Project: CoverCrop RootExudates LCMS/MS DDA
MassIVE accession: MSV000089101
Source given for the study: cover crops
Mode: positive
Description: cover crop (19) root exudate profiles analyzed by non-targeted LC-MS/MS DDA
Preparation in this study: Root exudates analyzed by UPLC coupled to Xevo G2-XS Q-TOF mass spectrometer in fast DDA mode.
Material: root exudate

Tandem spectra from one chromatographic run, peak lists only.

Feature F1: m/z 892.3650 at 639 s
244.137 1
367.146 1
676.479 2
710.976 1
711.789 1
739.938 1
754.294 2
806.860 1
847.551 1
892.361 100

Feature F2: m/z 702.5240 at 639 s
89.060 33
133.088 100
177.112 44
221.138 24
265.166 12
271.270 10
315.294 25
503.307 19
685.516 67
686.529 23

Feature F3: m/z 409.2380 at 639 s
89.998 100
121.103 72
125.099 88
170.002 88
217.099 93
322.225 74
349.183 85
363.263 100
363.305 86
381.319 74

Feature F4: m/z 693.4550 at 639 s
130.056 98
221.144 77
304.256 80
388.209 82
388.224 87
389.222 73
545.404 75
595.479 71
607.342 89
642.353 100

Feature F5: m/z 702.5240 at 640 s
89.060 20
133.086 100
133.097 18
177.111 41
221.137 14
271.259 15
309.193 13
503.307 24
685.510 54
686.506 19

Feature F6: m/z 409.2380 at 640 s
131.089 55
160.995 36
174.105 45
213.044 100
219.111 43
228.072 41
258.154 51
285.191 38
322.172 45
363.262 38

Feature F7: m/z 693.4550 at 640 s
133.085 12
140.098 18
244.112 11
389.212 35
413.131 14
607.907 12
612.943 12
634.506 12
675.309 11
693.460 100

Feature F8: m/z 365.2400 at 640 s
137.103 14
203.060 17
219.017 11
277.151 14
291.184 12
319.301 11
325.215 12
347.242 14
347.266 100
348.259 10

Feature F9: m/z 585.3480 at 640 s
97.065 46
117.090 48
379.251 48
462.220 49
466.220 71
483.207 77
505.312 100
507.276 47
507.295 72
545.290 49

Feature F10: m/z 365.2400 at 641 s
91.060 20
119.084 9
207.142 14
217.115 12
263.210 13
325.207 8
347.190 8
347.260 100
348.258 12
348.279 29

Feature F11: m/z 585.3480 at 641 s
133.082 35
133.093 45
207.073 37
244.151 33
285.121 35
425.206 32
435.729 47
493.311 32
507.272 100
509.293 31

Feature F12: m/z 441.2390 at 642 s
123.043 3
124.050 3
124.056 2
137.056 10
137.064 8
182.058 1
210.084 3
272.067 4
273.077 100
274.079 7
